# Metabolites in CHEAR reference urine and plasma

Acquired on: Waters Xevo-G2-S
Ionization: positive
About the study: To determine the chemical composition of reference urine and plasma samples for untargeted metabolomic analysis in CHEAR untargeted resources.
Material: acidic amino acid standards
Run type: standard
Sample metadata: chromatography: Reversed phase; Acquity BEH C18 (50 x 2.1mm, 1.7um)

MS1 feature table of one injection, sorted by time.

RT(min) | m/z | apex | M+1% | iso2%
6.38 | 128.062 | 1.3e3 | - | -
6.38 | 195.526 | 9.8e2 | - | -
6.38 | 512.011 | 7.1e2 | - | -
6.38 | 527.990 | 5.6e2 | - | -
6.38 | 173.117 | 5.6e2 | - | -
6.38 | 282.905 | 5.4e2 | - | -
6.38 | 157.997 | 5.1e2 | - | -
6.38 | 191.048 | 3.4e2 | - | -
6.39 | 140.996 | 1.1e3 | - | -
6.39 | 372.069 | 1.0e3 | - | -
6.39 | 99.511 | 8.1e2 | - | -
6.39 | 390.033 | 7.0e2 | - | -
6.39 | 142.989 | 6.1e2 | - | -
6.39 | 175.034 | 4.6e2 | - | -
6.41 | 186.980 | 1.2e3 | - | -
6.41 | 273.041 | 8.6e2 | - | -
6.41 | 751.110 | 7.5e2 | - | -
6.41 | 102.016 | 7.1e2 | - | -
6.41 | 529.996 | 6.8e2 | - | -
6.41 | 236.041 | 6.5e2 | - | -
6.43 | 735.162 | 1.4e3 | - | -
6.43 | 421.225 | 1.3e3 | - | -
6.43 | 731.119 | 9.8e2 | - | -
6.43 | 369.084 | 8.1e2 | - | -
6.43 | 359.085 | 7.7e2 | - | -
6.43 | 373.044 | 6.5e2 | - | -
6.43 | 238.046 | 6.3e2 | - | -
6.43 | 350.998 | 6.3e2 | - | -
6.43 | 751.081 | 5.9e2 | - | -
6.43 | 111.040 | 5.8e2 | - | -
6.43 | 181.986 | 5.4e2 | - | -
6.43 | 195.034 | 5.0e2 | - | -
6.43 | 763.038 | 5.0e2 | - | -
6.44 | 217.101 | 1.6e3 | - | -
6.44 | 454.166 | 1.3e3 | - | -
6.44 | 439.220 | 1.2e3 | - | -
6.44 | 416.162 | 1.2e3 | - | -
6.44 | 356.063 | 1.1e3 | - | -
6.44 | 236.068 | 1.0e3 | - | -
6.44 | 182.965 | 7.0e2 | - | -
6.44 | 397.180 | 5.8e2 | - | -
6.44 | 745.099 | 5.2e2 | - | -
6.44 | 113.018 | 4.1e2 | - | -
6.46 | 255.009 | 1.4e3 | - | -
6.46 | 488.292 | 8.7e2 | - | -
6.46 | 271.050 | 7.6e2 | - | -
6.46 | 599.082 | 7.0e2 | - | -
6.46 | 91.056 | 6.3e2 | - | -
6.46 | 114.973 | 5.1e2 | - | -
6.46 | 141.945 | 4.9e2 | - | -
6.46 | 285.998 | 4.6e2 | - | -
6.46 | 275.061 | 3.5e2 | - | -
6.48 | 1113.562 | 1.2e3 | - | -
6.48 | 528.018 | 7.4e2 | - | -
6.48 | 388.120 | 7.2e2 | - | -
6.48 | 365.149 | 5.9e2 | - | -
6.48 | 507.111 | 5.7e2 | - | -
6.48 | 140.963 | 5.7e2 | - | -
6.48 | 133.057 | 5.5e2 | - | -
6.48 | 222.113 | 3.8e2 | - | -
6.48 | 359.591 | 3.7e2 | - | -
6.50 | 556.179 | 1.2e3 | - | -
6.50 | 717.163 | 8.3e2 | - | -
6.50 | 156.079 | 8.2e2 | - | -
6.50 | 350.977 | 6.9e2 | - | -
6.50 | 130.966 | 6.4e2 | - | -
6.50 | 156.969 | 5.3e2 | - | -
6.50 | 100.510 | 4.8e2 | - | -
6.52 | 254.076 | 9.6e2 | - | -
6.52 | 158.004 | 8.7e2 | - | -
6.52 | 186.540 | 8.1e2 | - | -
6.52 | 184.034 | 7.1e2 | - | -
6.52 | 98.512 | 5.8e2 | - | -
6.52 | 453.128 | 3.5e2 | - | -
6.53 | 171.148 | 1.0e3 | - | -
6.53 | 81.519 | 7.2e2 | - | -
6.53 | 173.082 | 4.7e2 | - | -
6.53 | 390.086 | 4.5e2 | - | -
6.55 | 172.958 | 1.3e3 | - | -
6.55 | 236.939 | 1.3e3 | - | -
6.55 | 102.537 | 8.0e2 | - | -
6.55 | 138.994 | 8.0e2 | - | -
6.55 | 528.002 | 7.7e2 | - | -
6.55 | 111.527 | 5.3e2 | - | -
6.55 | 171.104 | 5.1e2 | - | -
6.55 | 154.994 | 4.2e2 | - | -
6.57 | 290.028 | 9.6e2 | - | -
6.57 | 557.072 | 8.6e2 | - | -
6.57 | 159.970 | 8.6e2 | - | -
6.57 | 135.993 | 6.7e2 | - | -
6.57 | 139.968 | 6.7e2 | - | -
6.57 | 556.155 | 4.9e2 | - | -
6.57 | 269.984 | 4.0e2 | - | -
6.57 | 194.529 | 3.7e2 | - | -
6.57 | 290.041 | 2.9e2 | - | -
6.58 | 186.981 | 1.4e3 | - | -
6.58 | 138.989 | 9.9e2 | - | -
6.58 | 559.047 | 6.0e2 | - | -
6.58 | 143.961 | 5.7e2 | - | -
6.58 | 172.076 | 5.0e2 | - | -
